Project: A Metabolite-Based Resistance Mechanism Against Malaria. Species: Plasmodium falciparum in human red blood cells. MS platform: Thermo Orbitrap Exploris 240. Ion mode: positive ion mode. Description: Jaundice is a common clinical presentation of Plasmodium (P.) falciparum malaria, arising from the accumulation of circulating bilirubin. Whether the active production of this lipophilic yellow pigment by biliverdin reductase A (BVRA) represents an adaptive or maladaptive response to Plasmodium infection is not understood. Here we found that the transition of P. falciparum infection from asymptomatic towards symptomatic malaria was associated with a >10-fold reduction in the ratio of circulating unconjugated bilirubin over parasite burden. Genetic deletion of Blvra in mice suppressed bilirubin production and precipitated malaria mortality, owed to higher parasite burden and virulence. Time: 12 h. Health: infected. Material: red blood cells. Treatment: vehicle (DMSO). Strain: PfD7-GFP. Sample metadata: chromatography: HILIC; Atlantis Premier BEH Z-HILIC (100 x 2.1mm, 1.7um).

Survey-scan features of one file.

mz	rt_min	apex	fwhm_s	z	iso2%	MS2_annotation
280.0916	10.25	1.1e6	6	1	-
296.0655	10.25	9.2e5	6	1	6	C8H20NO6P [M+K]+
106.0497	10.28	8.4e5	6	1	-
146.1649	10.29	6.9e5	32	-	-	spermidine, C7H19N3 [M+H]+
74.0963	10.32	8.6e6	6	-	-
74.0963	10.40	8.7e6	16	-	-
74.0963	10.43	8.6e6	3	-	-
111.0914	10.43	6.7e5	6	-	-	C6H11N2+
111.0914	10.51	6.7e5	15	-	-	C6H11N2+
231.0971	10.57	1.5e6	9	1	1	C9H15N2O5+
74.0963	10.62	8.3e6	4	-	-
74.0963	10.65	8.4e6	4	-	-
230.1132	10.65	5.9e5	8	1	-	C9H16N3O4+
74.0963	10.69	8.8e6	7	-	-
195.0794	10.72	6.2e5	7	1	5
74.0963	10.74	8.8e6	4	-	-
74.0963	10.78	8.2e6	5	1	-
74.0963	10.89	8.2e6	12	1	-
348.0699	10.92	6.8e5	18	1	-	C10H14N5O7P [M+H]+
203.1500	10.94	8.3e5	6	1	-	C8H19N4O2+
198.1234	10.98	9.9e5	9	1	-
148.0602	11.00	1.5e7	7	1	1
74.0963	11.00	6.8e6	5	-	-
130.0497	11.00	1.1e6	7	1	-
149.0635	11.00	8.0e5	7	1	-
417.1975	11.01	3.1e6	6	1	2
375.2233	11.06	1.4e6	9	1	2
74.0963	11.17	8.0e6	8	-	-
74.0963	11.22	7.7e6	5	-	-
347.0935	11.28	1.1e6	7	1	8	C10H23N2O7S2+
74.0963	11.31	7.8e6	14	-	-
308.0906	11.34	1.3e7	7	1	4
330.0725	11.34	1.8e6	9	1	5
146.1649	11.35	6.6e5	10	1	-	spermidine, C7H19N3 [M+H]+
74.0963	11.40	7.0e6	4	1	-
74.0963	11.52	7.4e6	6	-	-
74.0963	11.60	7.3e6	6	-	-
74.0963	11.69	7.6e6	8	-	-
185.1281	11.71	6.5e5	11	2	-
369.2489	11.72	3.0e6	13	1	2	C18H33N4O4+
206.1516	11.72	2.7e6	27	2	-
179.1281	11.77	3.6e6	7	1	-
74.0963	11.80	6.9e6	5	-	-
371.0357	11.83	8.9e5	14	1	-
179.1281	11.85	5.4e6	8	2	-
357.2490	11.86	2.3e7	14	1	2
214.6467	11.86	5.7e5	10	2	-
74.0963	11.88	4.5e7	6	-	-
349.0538	11.88	5.2e6	16	1	-	Inosine-5'-monophosphate, C10H13N4O8P [M+H]+
115.1227	11.88	1.7e6	4	1	-	C6H15N2+
139.1227	11.88	1.2e6	4	-	-
113.1071	11.88	1.0e6	13	1	-
167.1540	11.88	8.2e5	4	-	-
184.1805	11.88	8.0e5	4	-	-
72.0806	11.88	6.4e5	4	-	-
74.0963	11.89	1.1e7	5	-	-
134.0445	11.91	8.3e5	8	1	-	Aspartic acid, C4H7NO4 [M+H]+
74.0963	11.92	1.1e7	6	-	-
74.0963	12.02	1.0e7	10	-	-
146.1650	12.09	2.0e6	14	-	-	spermidine, C7H19N3 [M+H]+
156.0765	12.11	1.3e7	19	1	-	histidine, C6H9N3O2 [M+H]+
162.0966	12.11	2.3e6	18	-	-
74.0963	12.14	9.4e6	5	-	-
189.1595	12.22	2.6e7	8	1	-	Nepsilon,nepsilon,nepsilon-trimethyllysine, C9H20N2O2 [M+H]+
190.1628	12.22	2.6e6	8	1	-
123.0551	12.22	1.7e6	6	-	-
74.0963	12.23	9.5e6	11	-	-
686.0971	12.30	7.4e5	14	1	-
664.1152	12.31	3.2e7	7	1	5
225.1264	12.31	7.2e5	7	1	-	C8H21N2O3S+
123.0550	12.33	8.1e6	6	1	-
123.0551	12.37	8.1e6	7	1	-
484.2757	12.37	1.9e6	10	1	3
242.6415	12.40	4.0e6	9	2	-
146.1649	12.40	1.7e6	13	-	-	spermidine, C7H19N3 [M+H]+
74.0963	12.42	1.3e7	4	-	-
246.1808	12.42	2.9e6	9	1	-	C11H24N3O3+
111.0914	12.42	9.3e5	23	-	-	C6H11N2+
74.0963	12.44	1.0e7	5	-	-
74.0963	12.48	1.0e7	5	-	-
74.0963	12.50	9.8e6	4	-	-
74.0963	12.54	9.5e6	5	-	-
74.0963	12.59	9.4e6	5	-	-
111.0915	12.72	7.3e5	18	-	-	C6H11N2+
188.1754	12.76	1.1e6	8	1	-	N1-Acetylspermidine, C9H21N3O [M+H]+
74.0962	12.84	9.2e6	6	-	-
74.0963	12.87	1.0e7	23	-	-
146.1649	12.89	3.4e6	10	1	-	spermidine, C7H19N3 [M+H]+
244.1652	12.89	1.4e6	7	1	-
399.1440	12.95	1.7e6	6	1	4	S-adenosyl-L-methionine, C15H22N6O5S [M+H]+
175.1187	12.98	1.6e7	6	-	-	Arginine, C6H14N4O2 [M+H]+
142.0262	12.98	6.5e5	33	-	-
473.1190	13.01	6.4e6	7	1	3	C14H27N4O10P2+
176.1157	13.06	1.6e6	7	1	-
175.1124	13.06	6.3e5	6	-	-
175.1187	13.09	1.1e8	6	1	-
176.1219	13.09	7.6e6	6	1	-
181.1387	13.09	6.5e6	6	-	-
349.2301	13.09	8.7e5	6	1	-	C12H29N8O4+
116.0704	13.09	5.7e5	7	-	-	C5H10NO2+
74.0963	13.12	7.9e6	6	-	-
111.0914	13.13	7.4e5	158	-	-	C6H11N2+
74.0963	13.16	9.3e6	8	-	-
74.0963	13.21	9.0e6	5	-	-
74.0963	13.24	9.1e6	3	-	-
431.0721	13.26	8.5e5	7	1	-
74.0963	13.29	8.8e6	4	-	-
74.0963	13.32	9.2e6	4	-	-
147.1125	13.32	3.2e6	5	-	-
184.0730	13.33	2.2e6	10	-	-	C5H15NO4P+
74.0963	13.35	8.7e6	9	-	-
84.0806	13.35	1.0e6	12	1	-
336.0474	13.37	1.4e6	26	-	-	C11H14NO9P [M+H]+
147.1126	13.40	1.3e7	6	1	1
184.0730	13.40	4.0e6	4	1	1	C5H15NO4P+
153.1327	13.40	1.4e6	6	-	-
130.0860	13.40	1.4e6	6	1	-	C6H12NO2+
213.0979	13.41	8.7e5	5	1	-
489.1139	13.61	1.1e6	7	1	-	Citicoline, C14H27N4O11P2 [M]+
74.0963	13.66	8.8e6	14	-	-
133.0969	13.67	4.1e6	5	-	-
184.0730	13.71	4.1e6	59	-	-	C5H15NO4P+
146.1649	13.72	8.5e6	3	-	-	spermidine, C7H19N3 [M+H]+
133.0969	13.75	1.6e7	6	1	-
116.0704	13.75	4.4e6	6	1	-	C5H9NO2 [M+H]+
70.0650	13.75	8.7e5	6	-	-
133.0969	13.77	1.8e7	4	1	-
146.1649	13.77	1.6e7	5	1	-	spermidine, C7H19N3 [M+H]+
115.0864	13.77	2.0e6	7	1	-	C5H11N2O+
147.1682	13.77	1.3e6	6	-	-
74.0962	13.88	8.2e6	4	-	-
74.0963	13.89	8.3e6	4	-	-
74.0963	13.92	8.8e6	19	-	-
447.0669	14.01	1.2e6	7	1	-
74.0963	14.12	8.0e6	6	-	-
74.0963	14.21	8.1e6	6	-	-
146.1649	14.28	1.2e6	24	-	-	spermidine, C7H19N3 [M+H]+
665.0994	14.42	1.8e6	12	1	6
74.0963	14.45	8.0e6	16	-	-
309.1651	14.51	1.6e6	10	1	-	C12H25N2O7+
72.0806	14.52	3.9e6	5	-	-
72.0806	14.59	7.6e6	6	1	-
89.1071	14.59	4.4e6	8	1	-
74.0963	14.79	6.9e6	8	-	-
74.0963	14.83	6.4e6	6	-	-
74.0962	14.86	6.9e6	18	-	-
74.0963	14.92	6.7e6	6	-	-
799.3168	15.32	6.5e5	6	-	-
797.4746	15.52	7.3e5	20	-	-
797.1061	15.80	5.7e6	79	-	-
890.7644	15.81	6.0e6	79	-	-
797.3168	15.81	2.6e6	66	-	-
252.1626	15.81	8.2e5	7	2	-
893.2334	15.81	7.4e5	11	-	-
613.1582	15.83	1.6e7	9	1	7
841.2225	15.83	8.3e6	70	-	-
841.2780	15.83	8.0e6	85	1	-
890.8233	15.83	6.2e6	66	-	-
890.6468	15.83	5.9e6	66	1	-
890.8822	15.83	5.0e6	72	-	-
841.1113	15.83	3.7e6	81	3	-
890.5290	15.83	3.0e6	78	1	-
891.0001	15.83	2.8e6	115	-	-
796.8429	15.83	1.9e6	67	-	-
891.1179	15.83	1.6e6	75	-	-
635.1401	15.83	9.1e5	13	1	-
68.1291	15.83	7.1e5	9	-	-
799.1060	15.83	6.4e5	7	-	-
759.2506	15.83	5.9e5	19	-	-
890.9411	15.84	4.4e6	60	-	-
890.5879	15.84	4.1e6	69	1	5
757.4014	15.84	1.9e6	31	-	-
841.7227	15.84	1.4e6	31	-	-
799.3693	15.84	1.0e6	50	-	-
889.7040	15.84	7.6e5	6	-	-
889.6449	15.84	6.1e5	10	-	-
890.7056	15.86	5.6e6	74	-	-
841.5559	15.86	3.8e6	79	-	-
799.4745	15.86	8.2e5	6	-	-
840.3875	15.86	7.3e5	18	-	-
840.6107	15.86	6.0e5	20	-	-
843.5543	15.87	1.0e6	18	-	-
799.2636	15.87	9.7e5	6	-	-
843.8328	15.87	7.0e5	5	-	-
838.7195	15.87	6.1e5	10	-	-
891.8217	15.87	5.9e5	19	-	-
798.0527	15.87	5.7e5	22	-	-
759.5019	15.87	5.6e5	8	-	-
841.0002	15.89	1.2e6	66	-	-
890.4109	15.89	1.1e6	40	1	-
797.2641	15.91	3.9e6	75	-	-
891.0590	15.91	2.2e6	68	-	-
841.7784	15.91	8.7e5	19	-	-
889.7630	15.91	8.6e5	4	-	-
800.1543	15.91	5.7e5	5	-	-
844.4398	15.91	5.6e5	6	-	-
757.0508	15.92	8.6e5	10	-	-
757.4515	15.94	1.7e6	53	-	-
797.5272	15.94	6.1e5	31	-	-
797.0534	15.95	5.6e6	80	-	-
891.1766	15.95	1.0e6	33	-	-
844.4958	15.95	6.3e5	14	-	-
759.4010	15.95	6.2e5	19	-	-
757.2013	15.97	2.4e6	70	-	-
796.7367	15.97	8.3e5	6	1	-
844.3843	15.97	5.8e5	19	-	-
757.3514	16.01	2.9e6	60	-	-
843.7224	16.01	8.3e5	21	-	-
796.2102	16.01	7.0e5	15	-	-
721.2396	16.01	6.8e5	14	-	-
757.1511	16.03	1.8e6	43	-	-
841.5002	16.05	5.5e6	80	-	-
889.8806	16.05	7.5e5	8	-	-
889.8219	16.05	7.0e5	35	-	-
721.2874	16.05	6.9e5	20	-	-
840.9444	16.05	6.8e5	27	-	-
891.2354	16.05	6.6e5	30	-	-
759.3513	16.05	6.0e5	19	-	-
841.3336	16.06	8.5e6	78	1	-
890.4702	16.06	1.8e6	78	-	-
844.3289	16.06	6.7e5	6	-	-
841.8330	16.08	5.8e5	6	2	-
843.6102	16.11	8.1e5	37	-	-
796.9483	16.12	4.3e6	74	-	-
797.4223	16.12	1.6e6	65	-	-
356.0752	16.12	1.2e6	8	1	-
797.0008	16.17	5.2e6	77	-	-
757.5517	16.17	9.4e5	15	-	-
721.0963	16.17	7.9e5	12	3	-
799.2107	16.18	8.3e5	22	-	-
721.1921	16.18	7.7e5	23	-	-
721.3829	16.18	6.3e5	7	-	-
889.9398	16.18	6.0e5	29	-	-
841.1670	16.20	5.9e6	72	-	-
889.7632	16.20	9.5e5	5	-	-
759.4515	16.20	6.7e5	11	-	-
757.0009	16.20	5.7e5	38	-	-
841.3890	16.23	7.4e6	93	-	-
797.3696	16.23	2.2e6	57	-	-
840.5552	16.23	7.8e5	13	-	-
796.3164	16.25	6.1e5	12	-	-
843.4990	16.28	6.7e5	53	-	-
840.4437	16.29	9.7e5	34	-	-
840.4996	16.31	8.2e5	40	-	-
797.2114	16.32	4.5e6	82	-	-
757.6022	16.32	6.5e5	7	-	-
797.4753	16.34	8.6e5	20	-	-
840.3324	16.34	7.4e5	14	-	-
759.3516	16.34	6.1e5	20	-	-
796.8957	16.35	2.8e6	63	-	-
797.9478	16.35	5.8e5	5	1	-
889.9401	16.37	5.9e5	14	-	-
841.6115	16.38	2.8e6	77	-	-
841.6673	16.38	2.0e6	19	-	-
759.4016	16.38	7.3e5	27	-	-
797.1587	16.40	5.4e6	78	-	-
841.0558	16.40	3.0e6	61	-	-
757.1011	16.40	1.2e6	43	-	-
757.2514	16.41	2.4e6	52	-	-
757.3014	16.41	2.4e6	56	-	-
721.1442	16.41	8.2e5	5	-	-
840.2766	16.46	7.2e5	11	-	-
799.1581	16.48	9.0e5	8	-	-
799.3170	16.52	8.4e5	17	-	-
759.5023	16.52	6.1e5	6	-	-
797.5275	16.55	8.1e5	12	-	-
721.3353	16.57	6.6e5	31	-	-
796.7903	16.58	9.7e5	53	-	-
757.5020	16.60	1.3e6	10	-	-
842.8328	16.64	9.1e5	8	-	-
893.2333	16.66	7.3e5	22	-	-
758.4501	16.66	6.4e5	17	-	-
758.6008	16.66	6.3e5	5	-	-
891.8806	16.68	1.1e6	14	-	-
842.2769	16.68	7.6e5	21	1	-
893.4093	16.68	7.1e5	14	1	-
842.4989	16.69	2.2e6	15	-	-
798.3152	16.69	1.4e6	5	-	-
842.7215	16.69	1.3e6	14	1	40
758.4001	16.69	7.2e5	6	-	-
844.0533	16.69	6.7e5	12	1	-
798.2628	16.71	1.9e6	10	-	-
110.0085	16.71	1.8e6	11	1	13
842.4431	16.71	1.6e6	18	3	-
798.3682	16.71	1.4e6	13	-	-
892.0571	16.71	1.2e6	13	-	-
798.2100	16.71	1.1e6	16	-	-
843.8321	16.71	9.9e5	10	-	-
798.4207	16.71	9.7e5	19	-	-
893.2913	16.71	7.1e5	14	-	-
758.3499	16.71	6.7e5	16	-	-
265.0153	16.72	2.4e6	9	1	27
152.0358	16.72	1.7e6	10	-	-
891.9394	16.72	1.3e6	13	-	-
842.3323	16.72	1.3e6	7	3	-
892.2339	16.72	1.2e6	15	-	-
798.5266	16.72	8.9e5	8	-	-
842.8884	16.72	7.2e5	29	-	-
843.9424	16.72	7.2e5	7	-	-
798.0521	16.72	7.1e5	22	-	-
155.0299	16.72	6.3e5	10	-	-
128.0191	16.72	5.7e5	12	-	-
151.0350	16.74	1.3e7	11	1	16
842.5544	16.74	1.8e6	15	-	-
169.0456	16.74	1.5e6	10	1	17
891.9984	16.74	1.3e6	11	-	-
892.1163	16.74	1.3e6	15	-	-
892.1747	16.74	1.1e6	17	-	-
843.8876	16.74	7.1e5	17	-	-
842.2213	16.74	6.2e5	20	-	-
840.1647	16.74	5.7e5	8	-	-
842.3874	16.75	1.5e6	16	-	-
892.3512	16.75	8.1e5	9	1	-
799.4215	16.75	7.7e5	30	1	-
842.6101	16.77	1.6e6	23	-	-
798.1572	16.77	9.9e5	18	-	-
842.1668	16.77	6.2e5	13	-	-
798.1045	16.78	9.5e5	12	-	-
843.7770	16.78	9.3e5	13	1	-
891.8219	16.78	9.0e5	11	1	-
892.2929	16.78	8.0e5	15	-	-
799.5262	16.80	9.8e5	7	1	-
798.4739	16.80	6.7e5	10	-	-
843.9980	16.80	6.7e5	14	-	-
893.4684	16.84	5.6e5	17	-	-
757.0512	16.86	8.2e5	5	-	-
757.1014	16.94	1.3e6	38	-	-
721.2399	16.97	6.1e5	29	-	-
796.2633	17.07	6.2e5	14	-	-
759.3012	17.07	5.7e5	6	-	-
757.5018	17.09	8.8e5	36	-	-
721.2876	17.09	6.1e5	11	-	-
840.4431	17.12	7.6e5	7	-	-
721.3831	17.20	5.8e5	16	-	-
721.1922	17.21	6.8e5	4	-	-
841.8341	17.21	6.1e5	30	-	-
721.3355	17.24	7.3e5	5	-	-
840.3328	17.24	6.7e5	11	-	-
890.4114	17.26	9.2e5	37	1	-
891.2360	17.26	7.4e5	15	-	-
757.3015	17.30	2.5e6	34	-	-
796.1572	17.30	7.3e5	10	-	-
843.4991	17.30	6.0e5	6	-	-
74.0963	17.38	8.3e6	11	-	-
74.0963	17.43	1.3e7	6	-	-
74.0963	17.46	1.2e7	5	-	-
74.0963	17.50	1.6e7	5	-	-
111.0915	17.56	9.3e5	15	-	-	C6H11N2+
74.0964	17.58	1.8e7	6	-	-
74.0964	17.64	1.8e7	4	1	-
111.0916	17.64	9.0e5	7	-	-	C6H11N2+
74.0964	17.67	1.8e7	3	1	-
74.0964	17.72	1.8e7	3	-	-
74.0964	17.76	1.5e7	4	-	-
74.0963	17.86	1.6e7	6	-	-
74.0963	17.92	1.6e7	5	-	-
111.0916	17.92	7.9e5	13	-	-	C6H11N2+
74.0963	17.96	1.7e7	5	1	-
111.0915	17.98	8.5e5	11	-	-	C6H11N2+
74.0963	18.10	1.7e7	7	1	-
74.0963	18.18	1.8e7	7	1	-
74.0963	18.27	1.7e7	4	-	-
75.0996	18.35	7.4e5	3	-	-
74.0963	18.36	1.7e7	8	1	-
75.0996	18.38	7.7e5	5	-	-
74.0963	18.59	1.1e7	12	-	-
74.0963	18.81	9.6e6	20	-	-
74.0963	19.07	8.0e6	16	-	-
74.0963	19.29	6.3e6	4	-	-
74.0963	19.33	6.1e6	6	-	-
74.0963	19.36	6.2e6	4	-	-
74.0963	19.39	8.9e6	4	-	-
74.0963	19.42	8.9e6	11	-	-
74.0963	19.75	7.4e6	4	-	-
74.0963	19.79	7.0e6	5	-	-
